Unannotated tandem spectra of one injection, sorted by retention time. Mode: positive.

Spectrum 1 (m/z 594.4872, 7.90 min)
154.0950 1
161.1069 1
163.1252 1
172.1102 1
201.1415 1
210.1306 1
283.2496 1
312.3159 1
335.2088 1
340.3461 1
369.1795 1
533.2528 1
576.4822 1
577.4835 1
591.2647 1
591.3859 1
591.4785 1
592.4916 1
592.5668 1
592.6755 6
594.4879 100

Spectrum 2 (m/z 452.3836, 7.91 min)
95.0516 3
111.0856 4
112.0429 2
121.0722 3
123.0874 3
137.1015 3
147.0885 2
149.1057 2
161.1065 2
163.1222 2
173.1100 2
201.1407 2
335.1660 2
434.3762 8
435.3835 3
449.3701 3
450.3125 2
450.4040 10
450.4822 2
452.3833 100

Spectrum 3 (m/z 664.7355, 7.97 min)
352.3875 23
353.3868 5
356.3796 4
437.1911 3
439.1992 5
495.2685 6
509.2804 2
551.3319 3
607.3911 3
608.3961 3
646.7297 4
648.5823 2
661.4823 6
661.5637 3
662.4824 5
662.5184 4
662.5731 2
664.7348 100

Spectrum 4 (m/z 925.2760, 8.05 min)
149.0165 5
167.0292 5
223.0454 19
225.0266 4
239.0781 6
266.9818 5
281.0367 10
284.9964 11
297.0670 7
299.0492 26
300.0464 4
341.0068 9
355.0596 100
356.0608 38
357.0582 20
358.0581 7
359.0192 36
360.0158 9
361.0230 5
371.0922 30
372.0917 18
373.0898 9
429.0833 33
430.0837 17
431.0824 9
445.1165 13
446.1121 6

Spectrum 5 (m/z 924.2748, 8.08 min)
149.0172 5
167.0327 5
223.0435 24
225.0245 9
281.0403 6
284.9948 14
285.9937 4
297.0715 8
299.0472 31
300.0494 10
341.0099 6
355.0602 100
356.0606 38
357.0579 18
358.0596 6
359.0193 40
360.0173 4
361.0076 6
371.0918 44
372.0920 15
373.0816 10
429.0818 35
430.0804 15
431.0790 7
445.1136 19
446.1120 5
447.1101 7
921.5453 5

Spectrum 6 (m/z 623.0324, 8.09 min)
125.9606 4
287.9327 4
289.9293 5
290.9095 4
291.9252 4
331.9418 11
351.9498 8
353.9452 4
393.9627 18
395.9571 4
413.9706 10
415.9676 11
455.9818 15
457.9786 6
475.9870 21
477.9842 33
540.0035 88
541.0052 11
558.0127 30
620.7025 7
623.0315 100

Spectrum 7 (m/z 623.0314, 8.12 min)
289.9304 5
331.9418 11
333.9362 4
351.9510 5
353.9482 4
393.9624 19
395.9599 5
413.9706 9
415.9682 10
455.9823 16
457.9762 5
475.9891 16
477.9846 28
478.9819 4
540.0036 83
541.0068 10
558.0154 25
620.7050 11
623.0319 100

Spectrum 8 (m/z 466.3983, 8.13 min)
237.0957 11
464.4342 4
466.4002 100

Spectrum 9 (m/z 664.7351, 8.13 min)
137.0285 2
163.0868 2
338.3664 2
352.3857 25
353.3878 8
356.3808 3
495.2734 3
551.3301 4
646.7214 5
647.7217 4
648.5937 2
650.5687 2
661.4739 2
661.5316 6
662.5273 8
664.7339 100

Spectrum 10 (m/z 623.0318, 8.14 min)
125.9619 5
245.9182 4
269.9212 4
274.9166 4
287.9324 4
289.9276 6
290.9145 5
291.9280 4
329.9461 4
331.9434 12
351.9501 12
352.9348 4
353.9476 6
373.9539 5
393.9619 21
395.9574 5
413.9691 18
415.9652 17
455.9808 20
457.9796 7
475.9894 18
477.9853 37
540.0037 89
541.0078 13
558.0161 35
559.0157 4
620.7049 10
623.0317 100

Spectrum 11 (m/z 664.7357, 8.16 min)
338.3688 2
352.3848 31
353.3850 6
356.3841 2
495.2592 5
551.3197 6
646.7258 10
647.7242 4
648.5583 3
650.5750 4
661.5417 4
662.4538 2
662.5190 6
664.7345 100

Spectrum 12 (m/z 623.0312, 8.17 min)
247.9142 4
289.9287 9
290.9114 5
291.9225 4
329.9453 5
331.9416 13
333.9407 4
349.9551 4
351.9509 7
353.9476 5
371.9600 5
393.9644 22
395.9592 5
413.9705 14
415.9674 12
455.9806 20
457.9759 5
475.9891 24
477.9831 38
540.0036 93
541.0071 10
558.0151 32
620.7070 14
623.0308 100

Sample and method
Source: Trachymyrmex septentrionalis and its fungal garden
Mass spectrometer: impact HD
Extract: dichloromethane:methanol 2:1
Material: fungus garden
Latitude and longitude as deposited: 35.86 N, 78.76 W
Project: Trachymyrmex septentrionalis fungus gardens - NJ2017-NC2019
